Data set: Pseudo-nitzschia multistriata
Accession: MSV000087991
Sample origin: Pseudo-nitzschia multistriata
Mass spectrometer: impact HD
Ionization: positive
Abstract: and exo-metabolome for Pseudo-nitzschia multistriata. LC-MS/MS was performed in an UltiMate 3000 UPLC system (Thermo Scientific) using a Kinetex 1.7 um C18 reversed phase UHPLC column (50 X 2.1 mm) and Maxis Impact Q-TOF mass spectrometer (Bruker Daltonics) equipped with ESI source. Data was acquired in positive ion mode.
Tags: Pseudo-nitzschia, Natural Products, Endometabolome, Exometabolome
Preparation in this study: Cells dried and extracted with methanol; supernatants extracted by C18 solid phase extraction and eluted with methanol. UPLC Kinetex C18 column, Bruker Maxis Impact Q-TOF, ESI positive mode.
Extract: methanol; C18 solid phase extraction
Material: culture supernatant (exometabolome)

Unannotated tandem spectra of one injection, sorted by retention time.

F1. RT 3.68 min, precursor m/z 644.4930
(85.0558) 129;
(89.0158) 728;
(133.0505) 999;
(169.1649) 152;
(177.0835) 529;
(213.1974) 85;
(236.1272) 203;
(257.2276) 125;
(388.2227) 123;
(406.2348) 222;
(474.3731) 378;
(475.3750) 112;
(627.4689) 166;
(628.4729) 85

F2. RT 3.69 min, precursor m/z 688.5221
(89.0156) 728;
(115.0370) 145;
(121.0626) 108;
(123.0425) 126;
(133.0505) 999;
(149.0635) 106;
(169.1651) 120;
(177.0836) 578;
(184.0446) 156;
(257.2279) 110;
(341.2560) 163;
(355.2721) 103;
(685.4061) 258;
(688.5152) 125

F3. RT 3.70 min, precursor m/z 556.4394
(71.0378) 65;
(85.0563) 123;
(89.0156) 774;
(117.0519) 53;
(133.0507) 999;
(134.0547) 76;
(169.1643) 125;
(177.0835) 436;
(213.1972) 73;
(221.1157) 75;
(257.2289) 102;
(301.2558) 55;
(371.2164) 109;
(539.4138) 101

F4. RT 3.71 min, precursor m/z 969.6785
(89.0163) 8;
(117.0534) 19;
(118.0564) 11;
(133.0499) 9;
(175.1044) 17;
(176.1082) 6;
(268.2445) 28;
(512.4621) 6;
(966.5985) 6;
(967.6622) 71;
(969.6781) 999

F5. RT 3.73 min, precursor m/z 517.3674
(95.0435) 22;
(109.0615) 17;
(121.0622) 20;
(123.0424) 20;
(145.0661) 17;
(149.0622) 17;
(151.0787) 16;
(159.0864) 26;
(161.1025) 18;
(171.1081) 17;
(242.2265) 17;
(261.2032) 16;
(515.3521) 212;
(517.3674) 999

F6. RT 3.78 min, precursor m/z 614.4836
(89.0157) 501;
(133.0504) 999;
(177.0834) 466;
(178.0846) 36;
(183.1823) 34;
(221.1159) 74;
(239.1278) 42;
(283.1590) 48;
(327.1826) 36;
(371.2178) 41;
(415.2440) 285;
(416.2484) 59;
(611.3837) 72;
(612.3920) 45

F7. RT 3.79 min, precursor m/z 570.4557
(89.0158) 466;
(121.0641) 34;
(133.0505) 999;
(134.0559) 62;
(145.0690) 32;
(159.0846) 33;
(177.0836) 408;
(178.0873) 48;
(221.1151) 52;
(283.1603) 39;
(327.1862) 74;
(371.2172) 309;
(372.2195) 68;
(567.3673) 47

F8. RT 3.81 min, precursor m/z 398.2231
(148.9903) 999;
(149.9945) 89;
(239.0724) 69;
(240.0800) 475;
(241.0840) 89;
(250.0645) 65;
(252.0450) 114;
(266.0617) 194;
(267.0688) 173;
(268.0776) 272;
(269.0840) 83;
(296.1106) 70;
(369.1834) 61;
(398.2230) 478

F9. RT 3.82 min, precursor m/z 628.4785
(144.0680) 35;
(162.0816) 23;
(236.1272) 225;
(237.1319) 32;
(372.2276) 77;
(390.2389) 300;
(391.2433) 78;
(456.3593) 86;
(457.3640) 19;
(474.3744) 481;
(475.3783) 144;
(476.3814) 32;
(625.4466) 17;
(628.4781) 999

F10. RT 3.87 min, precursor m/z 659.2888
(236.1242) 20;
(256.2433) 16;
(391.1555) 15;
(394.0828) 12;
(420.2489) 29;
(421.2491) 10;
(474.3726) 58;
(475.3804) 18;
(582.2473) 21;
(583.2482) 62;
(639.3104) 38;
(656.4422) 16;
(657.4515) 13;
(659.2891) 999

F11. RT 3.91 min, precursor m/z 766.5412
(133.0508) 12;
(766.5413) 999

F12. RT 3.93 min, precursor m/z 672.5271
(85.0559) 88;
(86.9992) 60;
(89.0157) 710;
(117.0523) 73;
(133.0504) 999;
(134.0536) 79;
(141.1297) 70;
(177.0831) 497;
(197.1999) 109;
(221.1152) 88;
(285.2603) 106;
(329.2930) 77;
(655.5013) 129;
(672.5256) 153

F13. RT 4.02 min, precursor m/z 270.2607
(95.0421) 51;
(109.0614) 47;
(111.0024) 41;
(119.0531) 36;
(125.0625) 32;
(130.0908) 37;
(135.0456) 53;
(137.0596) 43;
(151.0417) 32;
(213.0090) 56;
(228.2455) 42;
(240.0367) 51;
(241.0478) 132;
(270.2603) 999

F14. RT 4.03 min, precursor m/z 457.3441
(81.0252) 12;
(107.0465) 25;
(109.0616) 29;
(121.0642) 16;
(123.0796) 12;
(133.0655) 30;
(135.0811) 18;
(137.0986) 16;
(145.0694) 15;
(147.0828) 19;
(159.0850) 44;
(163.1166) 16;
(455.3293) 142;
(457.3432) 999

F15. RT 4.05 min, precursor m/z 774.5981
(85.0575) 85;
(89.0154) 430;
(117.0525) 110;
(133.0502) 999;
(175.0655) 60;
(177.0830) 420;
(184.0439) 159;
(211.2178) 64;
(221.1145) 92;
(283.1571) 69;
(299.2750) 62;
(691.5001) 83;
(757.5718) 82;
(774.5936) 205

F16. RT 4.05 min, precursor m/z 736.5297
(184.0468) 12;
(309.2649) 24;
(733.4913) 12;
(736.5298) 999

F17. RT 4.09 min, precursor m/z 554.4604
(71.0369) 64;
(85.0565) 144;
(89.0157) 827;
(117.0528) 51;
(133.0502) 999;
(134.0536) 67;
(177.0836) 373;
(178.0865) 49;
(211.2175) 69;
(221.1145) 63;
(239.1268) 66;
(283.1581) 62;
(327.1877) 189;
(537.4343) 110

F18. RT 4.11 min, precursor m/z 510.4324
(71.0370) 47;
(85.0567) 144;
(86.9998) 56;
(89.0157) 696;
(90.0206) 35;
(133.0505) 999;
(134.0551) 65;
(151.0634) 55;
(177.0826) 416;
(195.0961) 105;
(211.2167) 58;
(239.1278) 142;
(283.1576) 247;
(493.4022) 78

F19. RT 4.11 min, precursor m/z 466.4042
(71.0374) 109;
(85.0566) 224;
(89.0156) 999;
(97.0587) 53;
(107.0285) 55;
(133.0508) 982;
(177.0825) 231;
(179.0755) 53;
(195.0921) 151;
(239.1267) 500;
(240.1330) 71;
(449.3809) 68;
(463.3320) 50;
(464.3419) 83

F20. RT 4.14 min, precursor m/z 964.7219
(89.0155) 499;
(99.0751) 70;
(117.0531) 138;
(127.1102) 74;
(133.0504) 999;
(134.0557) 86;
(161.0876) 86;
(175.0678) 74;
(177.0830) 555;
(221.1149) 111;
(225.2370) 72;
(313.2932) 154;
(947.6985) 91;
(964.7211) 434

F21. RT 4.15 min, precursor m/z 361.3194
(85.0563) 49;
(109.0617) 118;
(133.0656) 46;
(135.0824) 47;
(148.9907) 227;
(149.0988) 45;
(163.0818) 57;
(284.2773) 999;
(285.2818) 207;
(359.2289) 577

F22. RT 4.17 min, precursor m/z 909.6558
(173.1246) 12;
(907.6397) 69;
(909.6550) 999

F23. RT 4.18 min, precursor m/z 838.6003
(89.0167) 25;
(104.0652) 12;
(133.0499) 28;
(184.0443) 15;
(818.6208) 12;
(835.5838) 66;
(836.6147) 68;
(838.5997) 999

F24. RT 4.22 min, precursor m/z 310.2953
(71.9967) 442;
(83.0405) 31;
(100.0345) 52;
(114.0526) 175;
(128.0711) 180;
(142.0886) 155;
(156.1067) 120;
(170.1237) 80;
(184.1418) 54;
(198.1594) 46;
(212.1761) 39;
(226.1945) 36;
(254.2270) 43;
(310.2954) 999

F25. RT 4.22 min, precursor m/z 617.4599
(310.2956) 204;
(311.2988) 34;
(477.9816) 5;
(540.0046) 13;
(614.4309) 5;
(615.4380) 7;
(617.4594) 999

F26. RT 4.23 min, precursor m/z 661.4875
(117.0535) 54;
(310.2934) 28;
(332.2792) 47;
(343.1192) 138;
(389.2415) 32;
(439.1982) 35;
(447.2903) 35;
(495.2607) 56;
(505.3305) 39;
(563.3770) 35;
(621.4139) 37;
(658.4731) 35;
(659.4700) 67;
(661.4879) 999

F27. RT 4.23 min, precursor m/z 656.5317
(89.0167) 442;
(99.0391) 247;
(117.0530) 445;
(133.0506) 288;
(175.1054) 238;
(177.0858) 295;
(310.2930) 339;
(343.1176) 999;
(389.2351) 247;
(447.2915) 400;
(505.3279) 344;
(621.4166) 277;
(653.4645) 488;
(654.4507) 196

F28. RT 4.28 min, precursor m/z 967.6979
(115.0743) 7;
(173.1244) 15;
(174.1269) 6;
(965.6824) 45;
(967.6978) 999

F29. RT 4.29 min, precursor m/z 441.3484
(81.0252) 26;
(83.0403) 18;
(109.0237) 19;
(109.0624) 22;
(121.0304) 22;
(122.0576) 19;
(123.0058) 21;
(123.0428) 19;
(141.0938) 20;
(406.3962) 16;
(438.4991) 268;
(439.3319) 41;
(439.4990) 168;
(441.3484) 999

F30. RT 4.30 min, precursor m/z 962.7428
(115.0728) 506;
(116.0774) 53;
(117.0530) 340;
(131.0531) 59;
(173.1237) 999;
(174.1292) 189;
(175.1045) 167;
(231.1748) 140;
(233.1511) 106;
(289.2250) 96;
(796.5160) 99;
(797.0360) 90;
(959.6251) 62;
(962.7450) 270
